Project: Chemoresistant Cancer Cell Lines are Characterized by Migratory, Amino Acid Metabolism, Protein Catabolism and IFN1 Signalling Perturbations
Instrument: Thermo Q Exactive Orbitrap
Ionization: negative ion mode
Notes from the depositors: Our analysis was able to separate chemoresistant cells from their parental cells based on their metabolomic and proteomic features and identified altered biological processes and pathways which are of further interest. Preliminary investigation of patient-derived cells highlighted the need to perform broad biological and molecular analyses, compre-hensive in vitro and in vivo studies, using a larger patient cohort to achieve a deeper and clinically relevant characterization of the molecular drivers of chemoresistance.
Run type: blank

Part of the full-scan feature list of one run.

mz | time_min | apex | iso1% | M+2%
499.5612 | 2.70 | 2.5e5 | - | -
317.7291 | 2.70 | 2.5e5 | - | -
670.4582 | 2.70 | 2.4e5 | - | -
408.6309 | 2.70 | 2.1e5 | - | -
221.1542 | 2.70 | 1.4e5 | - | -
282.8318 | 2.71 | 2.6e5 | - | -
498.5872 | 2.71 | 2.0e5 | - | -
180.9176 | 2.73 | 2.4e5 | - | -
327.6896 | 2.73 | 2.2e5 | - | -
294.1789 | 2.73 | 2.2e5 | - | -
221.8615 | 2.73 | 1.9e5 | - | -
481.5953 | 2.74 | 2.7e5 | - | -
171.1025 | 2.74 | 2.3e5 | - | -
320.7618 | 2.74 | 2.2e5 | - | -
212.8107 | 2.74 | 2.0e5 | - | -
288.1558 | 2.74 | 1.6e5 | - | -
160.9492 | 2.76 | 1.7e5 | - | -
234.7856 | 2.77 | 3.8e5 | - | -
124.9052 | 2.77 | 2.0e5 | - | -
235.1700 | 2.83 | 2.6e5 | - | -
307.7262 | 2.83 | 2.3e5 | - | -
189.8373 | 2.83 | 2.1e5 | - | -
213.8378 | 2.83 | 1.9e5 | - | -
485.5910 | 2.83 | 1.8e5 | - | -
185.1054 | 2.85 | 3.4e5 | - | -
396.6934 | 2.85 | 2.8e5 | - | -
219.8636 | 2.85 | 2.5e5 | - | -
177.0918 | 2.85 | 1.9e5 | - | -
167.0575 | 2.89 | 2.1e5 | - | -
317.7612 | 2.89 | 2.1e5 | - | -
292.8006 | 2.91 | 3.0e5 | - | -
480.6227 | 2.92 | 2.1e5 | - | -
143.9189 | 2.92 | 1.8e5 | - | -
206.0466 | 2.92 | 1.8e5 | - | -
199.1338 | 2.92 | 1.3e5 | - | -
205.8520 | 2.94 | 2.8e5 | - | -
298.1894 | 2.94 | 2.2e5 | - | -
168.0500 | 2.94 | 2.0e5 | - | -
208.8332 | 2.95 | 2.3e5 | - | -
741.5010 | 2.98 | 2.3e5 | - | -
225.1719 | 3.00 | 1.8e5 | - | -
235.1700 | 3.00 | 1.4e5 | - | -
213.8382 | 3.01 | 2.3e5 | - | -
299.7633 | 3.01 | 2.2e5 | - | -
307.7253 | 3.01 | 1.9e5 | - | -
212.8237 | 3.01 | 1.9e5 | - | -
187.8391 | 3.01 | 1.5e5 | - | -
232.7393 | 3.03 | 4.6e5 | - | -
587.2012 | 3.03 | 1.7e5 | - | -
180.8641 | 3.03 | 1.6e5 | - | -
410.5944 | 3.04 | 2.2e5 | - | -
173.0453 | 3.04 | 2.1e5 | - | -
473.6314 | 3.06 | 3.5e5 | - | -
123.8974 | 3.06 | 2.1e5 | - | -
656.4888 | 3.06 | 1.8e5 | - | -
294.7988 | 3.07 | 3.1e5 | - | -
327.6890 | 3.07 | 3.0e5 | - | -
670.4597 | 3.07 | 2.3e5 | - | -
219.8636 | 3.09 | 2.2e5 | - | -
134.8475 | 3.09 | 1.6e5 | - | -
381.2025 | 3.10 | 2.4e5 | - | -
218.8584 | 3.10 | 2.0e5 | - | -
241.8169 | 3.10 | 1.5e5 | - | -
320.7207 | 3.14 | 1.9e5 | - | -
189.8370 | 3.14 | 1.9e5 | - | -
212.8257 | 3.14 | 1.7e5 | - | -
116.9593 | 3.15 | 1.7e5 | - | -
284.2674 | 3.17 | 6.6e5 | - | -
220.7903 | 3.17 | 2.3e5 | - | -
250.0363 | 3.17 | 2.0e5 | - | -
317.7290 | 3.18 | 1.9e5 | - | -
157.0504 | 3.20 | 3.5e5 | - | -
292.8008 | 3.20 | 2.7e5 | - | -
230.7895 | 3.20 | 2.3e5 | - | -
258.7981 | 3.20 | 2.1e5 | - | -
503.5578 | 3.20 | 1.8e5 | - | -
265.1475 | 3.23 | 6.6e5 | - | -
234.7854 | 3.23 | 3.2e5 | - | -
409.6548 | 3.23 | 2.7e5 | - | -
320.7616 | 3.23 | 2.1e5 | - | -
411.6927 | 3.23 | 1.9e5 | - | -
232.7391 | 3.24 | 4.1e5 | - | -
279.2324 | 3.24 | 3.5e5 | - | -
182.8497 | 3.24 | 2.7e5 | - | -
206.0465 | 3.24 | 2.1e5 | - | -
187.8390 | 3.24 | 2.0e5 | - | -
296.7277 | 3.24 | 1.7e5 | - | -
160.9492 | 3.26 | 2.2e5 | - | -
154.0870 | 3.26 | 2.1e5 | - | -
257.2389 | 3.26 | 1.9e5 | - | -
292.7324 | 3.26 | 1.6e5 | - | -
232.8023 | 3.27 | 2.7e5 | - | -
281.2483 | 3.29 | 3.3e5 | - | -
221.8618 | 3.29 | 2.4e5 | - | -
324.7568 | 3.29 | 2.1e5 | - | -
741.5008 | 3.30 | 2.7e5 | - | -
239.0670 | 3.30 | 1.8e5 | - | -
367.7297 | 3.32 | 1.8e5 | - | -
652.4928 | 3.33 | 4.0e5 | - | -
162.9598 | 3.33 | 2.3e5 | - | -
321.7575 | 3.33 | 1.8e5 | - | -
241.2171 | 3.35 | 5.2e5 | - | -
171.1024 | 3.35 | 2.1e5 | - | -
116.9593 | 3.35 | 1.5e5 | - | -
408.6919 | 3.35 | 1.5e5 | - | -
94.9804 | 3.36 | 5.9e5 | - | -
105.9320 | 3.36 | 1.6e5 | - | -
123.8973 | 3.36 | 1.6e5 | - | -
218.8584 | 3.38 | 2.2e5 | - | -
282.8317 | 3.39 | 1.9e5 | - | -
180.9178 | 3.39 | 1.8e5 | - | -
255.1597 | 3.41 | 3.1e5 | - | -
385.7220 | 3.41 | 2.3e5 | - | -
501.5593 | 3.41 | 2.0e5 | - | -
480.6221 | 3.41 | 1.9e5 | - | -
258.7978 | 3.41 | 1.6e5 | - | -
213.1857 | 3.42 | 5.2e5 | - | -
167.0576 | 3.42 | 2.3e5 | - | -
317.7292 | 3.42 | 2.0e5 | - | -
134.8478 | 3.42 | 1.7e5 | - | -
376.7301 | 3.42 | 1.6e5 | - | -
124.9052 | 3.42 | 1.6e5 | - | -
294.8288 | 3.42 | 1.4e5 | - | -
630.3498 | 3.44 | 7.2e5 | - | -
498.5874 | 3.44 | 2.4e5 | - | -
381.2026 | 3.44 | 2.3e5 | - | -
239.1286 | 3.44 | 2.1e5 | - | -
236.1053 | 3.44 | 2.0e5 | - | -
292.8003 | 3.44 | 1.9e5 | - | -
132.8507 | 3.44 | 1.7e5 | - | -
226.7989 | 3.45 | 2.3e5 | - | -
212.8107 | 3.45 | 2.1e5 | - | -
624.3569 | 3.47 | 2.9e5 | - | -
92.0672 | 3.48 | 1.9e5 | - | -
250.0358 | 3.50 | 2.6e5 | - | -
411.6925 | 3.50 | 1.8e5 | - | -
296.7280 | 3.51 | 2.5e5 | - | -
310.1740 | 3.51 | 1.7e5 | - | -
634.3450 | 3.53 | 2.5e5 | - | -
208.8333 | 3.53 | 2.1e5 | - | -
314.7482 | 3.53 | 1.7e5 | - | -
258.7982 | 3.53 | 1.6e5 | - | -
185.1545 | 3.54 | 4.7e5 | - | -
160.9492 | 3.54 | 1.8e5 | - | -
481.5951 | 3.56 | 3.0e5 | - | -
239.8190 | 3.56 | 2.2e5 | - | -
406.6612 | 3.56 | 2.0e5 | - | -
220.7902 | 3.56 | 2.0e5 | - | -
321.7576 | 3.56 | 2.0e5 | - | -
121.0293 | 3.57 | 2.0e5 | - | -
212.7895 | 3.59 | 2.3e5 | - | -
219.1750 | 3.60 | 2.9e5 | - | -
187.1335 | 3.60 | 2.2e5 | - | -
219.8636 | 3.62 | 2.9e5 | - | -
154.0870 | 3.62 | 1.5e5 | - | -
436.5507 | 3.63 | 4.6e5 | - | -
483.5938 | 3.63 | 2.6e5 | - | -
232.7392 | 3.65 | 3.8e5 | - | -
180.8524 | 3.65 | 2.3e5 | - | -
292.7327 | 3.65 | 1.7e5 | - | -
232.7948 | 3.67 | 2.7e5 | - | -
282.8322 | 3.67 | 2.2e5 | - | -
396.6936 | 3.67 | 2.2e5 | - | -
205.8000 | 3.67 | 1.6e5 | - | -
480.6219 | 3.67 | 1.6e5 | - | -
121.9306 | 3.71 | 2.7e5 | - | -
199.1340 | 3.71 | 2.6e5 | - | -
479.6597 | 3.71 | 2.1e5 | - | -
204.8978 | 3.71 | 2.0e5 | - | -
376.7294 | 3.74 | 2.5e5 | - | -
116.9306 | 3.74 | 1.5e5 | - | -
171.1025 | 3.76 | 2.8e5 | - | -
221.8615 | 3.77 | 2.5e5 | - | -
168.0499 | 3.77 | 1.9e5 | - | -
411.6924 | 3.77 | 1.7e5 | - | -
559.5644 | 3.79 | 5.0e5 | - | -
228.9314 | 3.79 | 2.6e5 | - | -
477.6280 | 3.79 | 2.2e5 | - | -
406.6607 | 3.79 | 2.1e5 | - | -
160.9492 | 3.79 | 1.9e5 | - | -
123.8977 | 3.79 | 1.7e5 | - | -
138.9260 | 3.79 | 1.6e5 | - | -
237.1241 | 3.80 | 4.0e5 | - | -
381.2029 | 3.80 | 3.1e5 | - | -
396.6580 | 3.80 | 2.7e5 | - | -
98.9666 | 3.82 | 7.2e5 | - | -
481.5950 | 3.82 | 2.3e5 | - | -
250.0362 | 3.82 | 2.2e5 | - | -
121.9306 | 3.82 | 1.5e5 | - | -
165.0406 | 3.83 | 3.4e5 | - | -
672.4574 | 3.83 | 2.7e5 | - | -
372.7334 | 3.83 | 2.3e5 | - | -
498.5874 | 3.83 | 2.0e5 | - | -
177.0918 | 3.85 | 5.8e5 | - | -
483.5942 | 3.85 | 3.0e5 | - | -
212.8105 | 3.85 | 2.2e5 | - | -
258.7983 | 3.86 | 2.2e5 | - | -
139.0069 | 3.86 | 1.8e5 | - | -
114.9319 | 3.88 | 2.2e5 | - | -
213.8380 | 3.88 | 2.1e5 | - | -
123.8971 | 3.88 | 2.0e5 | - | -
315.7314 | 3.89 | 5.9e5 | - | -
232.7393 | 3.89 | 3.9e5 | - | -
201.1130 | 3.89 | 3.4e5 | - | -
409.6542 | 3.89 | 3.3e5 | - | -
624.3572 | 3.89 | 2.6e5 | - | -
485.5910 | 3.89 | 2.5e5 | - | -
232.7444 | 3.89 | 2.2e5 | - | -
314.7482 | 3.89 | 2.1e5 | - | -
499.5622 | 3.91 | 1.8e5 | - | -
116.0715 | 3.92 | 4.3e5 | - | -
173.1180 | 3.92 | 3.0e5 | - | -
408.6310 | 3.92 | 2.8e5 | - | -
203.8537 | 3.92 | 2.4e5 | - | -
385.7219 | 3.92 | 2.3e5 | - | -
390.6652 | 3.92 | 2.1e5 | - | -
134.8463 | 3.92 | 1.7e5 | - | -
501.5589 | 3.94 | 2.5e5 | - | -
232.8026 | 3.94 | 2.0e5 | - | -
116.9594 | 3.95 | 1.2e5 | - | -
294.7991 | 3.97 | 4.6e5 | - | -
634.3458 | 3.97 | 2.9e5 | - | -
317.7289 | 3.97 | 2.4e5 | - | -
232.7320 | 3.97 | 2.0e5 | - | -
321.7574 | 3.98 | 1.8e5 | - | -
650.4952 | 4.00 | 2.6e5 | - | -
187.8392 | 4.00 | 2.2e5 | - | -
124.9051 | 4.01 | 2.0e5 | - | -
163.8819 | 4.03 | 3.4e5 | - | -
138.9260 | 4.03 | 2.2e5 | - | -
180.9178 | 4.03 | 1.4e5 | - | -
171.1024 | 4.04 | 4.1e5 | - | -
365.7315 | 4.04 | 2.9e5 | - | -
290.0127 | 4.04 | 2.4e5 | - | -
117.0191 | 4.04 | 1.4e5 | - | -
125.8928 | 4.04 | 1.2e5 | - | -
234.7368 | 4.06 | 2.7e5 | - | -
284.2673 | 4.06 | 2.1e5 | - | -
173.0453 | 4.06 | 1.6e5 | - | -
309.1723 | 4.07 | 1.8e5 | - | -
213.8380 | 4.09 | 2.9e5 | - | -
292.8007 | 4.09 | 2.6e5 | - | -
204.8978 | 4.09 | 2.4e5 | - | -
235.1698 | 4.09 | 1.9e5 | - | -
296.7279 | 4.10 | 2.9e5 | - | -
292.7327 | 4.10 | 2.8e5 | - | -
186.9055 | 4.10 | 2.8e5 | - | -
202.1527 | 4.10 | 2.1e5 | - | -
225.1491 | 4.10 | 1.9e5 | - | -
385.7219 | 4.12 | 2.2e5 | - | -
154.0871 | 4.12 | 1.8e5 | - | -
654.4908 | 4.13 | 3.3e5 | - | -
187.8391 | 4.13 | 2.1e5 | - | -
212.8106 | 4.16 | 2.3e5 | - | -
284.8300 | 4.16 | 2.0e5 | - | -
129.0919 | 4.18 | 3.4e5 | - | -
374.7313 | 4.18 | 2.9e5 | - | -
240.7533 | 4.18 | 2.4e5 | - | -
282.8319 | 4.18 | 2.2e5 | - | -
634.3447 | 4.18 | 2.1e5 | - | -
250.0359 | 4.18 | 2.1e5 | - | -
587.2012 | 4.18 | 1.6e5 | - | -
167.0575 | 4.19 | 2.6e5 | - | -
477.6279 | 4.21 | 2.1e5 | - | -
499.5611 | 4.23 | 1.9e5 | - | -
134.8545 | 4.23 | 1.6e5 | - | -
123.8976 | 4.23 | 1.4e5 | - | -
372.7339 | 4.23 | 1.3e5 | - | -
390.7266 | 4.24 | 6.1e5 | - | -
388.7282 | 4.24 | 4.0e5 | - | -
365.7311 | 4.24 | 3.4e5 | - | -
392.7235 | 4.24 | 3.3e5 | - | -
130.9309 | 4.24 | 3.1e5 | - | -
221.8619 | 4.24 | 2.8e5 | - | -
481.5953 | 4.24 | 1.8e5 | - | -
184.9676 | 4.26 | 2.6e5 | - | -
204.9127 | 4.26 | 1.4e5 | - | -
159.1024 | 4.27 | 2.2e5 | - | -
124.9052 | 4.27 | 1.9e5 | - | -
228.9316 | 4.29 | 1.8e5 | - | -
396.6929 | 4.32 | 2.0e5 | - | -
180.9176 | 4.32 | 1.8e5 | - | -
215.8362 | 4.35 | 2.7e5 | - | -
314.7481 | 4.35 | 1.7e5 | - | -
123.8971 | 4.35 | 1.7e5 | - | -
98.9666 | 4.38 | 7.1e5 | - | -
376.7289 | 4.38 | 2.2e5 | - | -
332.6386 | 4.39 | 2.5e5 | - | -
453.3343 | 4.42 | 1.5e5 | - | -
587.2023 | 4.44 | 1.9e5 | - | -
503.5576 | 4.45 | 2.2e5 | - | -
624.3575 | 4.45 | 2.1e5 | - | -
501.5592 | 4.47 | 3.3e5 | - | -
218.8583 | 4.47 | 3.0e5 | - | -
241.2171 | 4.47 | 2.1e5 | - | -
480.6220 | 4.47 | 1.8e5 | - | -
634.3443 | 4.47 | 1.7e5 | - | -
233.8265 | 4.47 | 1.6e5 | - | -
414.5901 | 4.48 | 3.7e5 | - | -
385.7217 | 4.48 | 2.3e5 | - | -
231.8294 | 4.48 | 2.2e5 | - | -
499.5615 | 4.48 | 2.1e5 | - | -
512.4879 | 4.48 | 1.8e5 | - | -
202.1527 | 4.50 | 1.6e5 | - | -
410.5942 | 4.53 | 4.3e5 | - | -
481.5953 | 4.53 | 3.1e5 | - | -
256.8000 | 4.54 | 3.2e5 | - | -
510.4907 | 4.54 | 1.9e5 | - | -
301.7324 | 4.56 | 7.1e5 | - | -
396.6582 | 4.56 | 4.2e5 | - | -
258.7983 | 4.56 | 3.9e5 | - | -
180.8641 | 4.56 | 3.5e5 | - | -
390.6651 | 4.56 | 3.0e5 | - | -
146.0538 | 4.56 | 2.3e5 | - | -
198.8294 | 4.57 | 8.0e5 | - | -
410.6286 | 4.57 | 6.5e5 | - | -
394.6605 | 4.57 | 6.3e5 | - | -
392.6633 | 4.57 | 5.6e5 | - | -
412.5920 | 4.57 | 4.4e5 | - | -
318.6891 | 4.57 | 4.3e5 | - | -
327.6892 | 4.57 | 3.5e5 | - | -
292.7330 | 4.57 | 3.3e5 | - | -
263.7779 | 4.57 | 2.4e5 | - | -
485.5911 | 4.57 | 2.3e5 | - | -
317.7292 | 4.57 | 2.3e5 | - | -
332.6803 | 4.57 | 2.1e5 | - | -
307.7259 | 4.59 | 3.6e5 | - | -
189.8370 | 4.59 | 2.8e5 | - | -
220.7903 | 4.60 | 3.3e5 | - | -
223.7754 | 4.62 | 2.2e5 | - | -
122.9674 | 4.62 | 1.7e5 | - | -
171.8711 | 4.62 | 1.4e5 | - | -
216.8599 | 4.63 | 3.7e5 | - | -
284.8298 | 4.65 | 2.4e5 | - | -
741.5026 | 4.65 | 2.3e5 | - | -
180.8524 | 4.65 | 2.2e5 | - | -
483.5938 | 4.66 | 3.6e5 | - | -
208.8334 | 4.66 | 3.1e5 | - | -
408.6307 | 4.66 | 3.0e5 | - | -
121.9306 | 4.66 | 2.4e5 | - | -
332.6386 | 4.66 | 2.3e5 | - | -
212.8447 | 4.66 | 2.2e5 | - | -
124.9052 | 4.66 | 1.8e5 | - | -
138.9261 | 4.68 | 1.6e5 | - | -
123.8969 | 4.71 | 2.5e5 | - | -
234.7737 | 4.71 | 2.4e5 | - | -
115.0762 | 4.72 | 7.6e5 | - | -
232.8242 | 4.72 | 2.9e5 | - | -
319.7601 | 4.72 | 2.3e5 | - | -
219.8637 | 4.72 | 2.1e5 | - | -
206.0461 | 4.72 | 1.7e5 | - | -
186.8310 | 4.72 | 1.3e5 | - | -
205.8002 | 4.74 | 1.9e5 | - | -
210.8631 | 4.75 | 4.5e5 | - | -
390.6654 | 4.75 | 2.2e5 | - | -
535.2888 | 4.77 | 2.9e5 | - | -
226.7991 | 4.77 | 2.6e5 | - | -
320.7208 | 4.77 | 2.3e5 | - | -
123.8976 | 4.77 | 2.1e5 | - | -
215.8359 | 4.77 | 1.9e5 | - | -
480.6219 | 4.79 | 2.3e5 | - | -
634.3457 | 4.79 | 2.1e5 | - | -
493.5959 | 4.79 | 1.9e5 | - | -
365.7309 | 4.80 | 2.8e5 | - | -
294.7825 | 4.80 | 2.5e5 | - | -
585.5228 | 4.80 | 2.3e5 | - | -
194.8770 | 4.80 | 1.7e5 | - | -
213.8379 | 4.83 | 2.0e5 | - | -
310.7139 | 4.83 | 1.8e5 | - | -
103.0399 | 4.83 | 1.7e5 | - | -
654.4910 | 4.85 | 2.5e5 | - | -
160.9490 | 4.85 | 1.3e5 | - | -
168.0498 | 4.86 | 2.3e5 | - | -
173.0451 | 4.86 | 1.5e5 | - | -
182.8498 | 4.88 | 2.7e5 | - | -
265.1475 | 4.88 | 2.2e5 | - | -
650.4974 | 4.88 | 1.7e5 | - | -
241.1441 | 4.92 | 4.7e5 | - | -
292.8003 | 4.92 | 2.0e5 | - | -
319.7604 | 4.92 | 1.6e5 | - | -
171.0659 | 4.94 | 4.2e5 | - | -
139.0069 | 4.94 | 1.7e5 | - | -
284.8299 | 4.95 | 2.2e5 | - | -
225.1720 | 4.95 | 2.2e5 | - | -
298.1893 | 4.98 | 2.3e5 | - | -
166.9571 | 4.98 | 2.0e5 | - | -
121.0293 | 5.00 | 2.2e5 | - | -
296.7280 | 5.01 | 3.5e5 | - | -
292.7329 | 5.01 | 3.1e5 | - | -
538.4444 | 5.03 | 2.8e5 | - | -
290.0127 | 5.03 | 2.8e5 | - | -
204.8976 | 5.03 | 1.4e5 | - | -
132.8636 | 5.06 | 3.1e5 | - | -
385.7216 | 5.06 | 2.2e5 | - | -
320.7211 | 5.06 | 2.0e5 | - | -
123.8974 | 5.06 | 1.8e5 | - | -
294.1793 | 5.09 | 1.8e5 | - | -
416.6218 | 5.10 | 2.3e5 | - | -
390.6656 | 5.12 | 2.5e5 | - | -
240.7533 | 5.12 | 2.5e5 | - | -
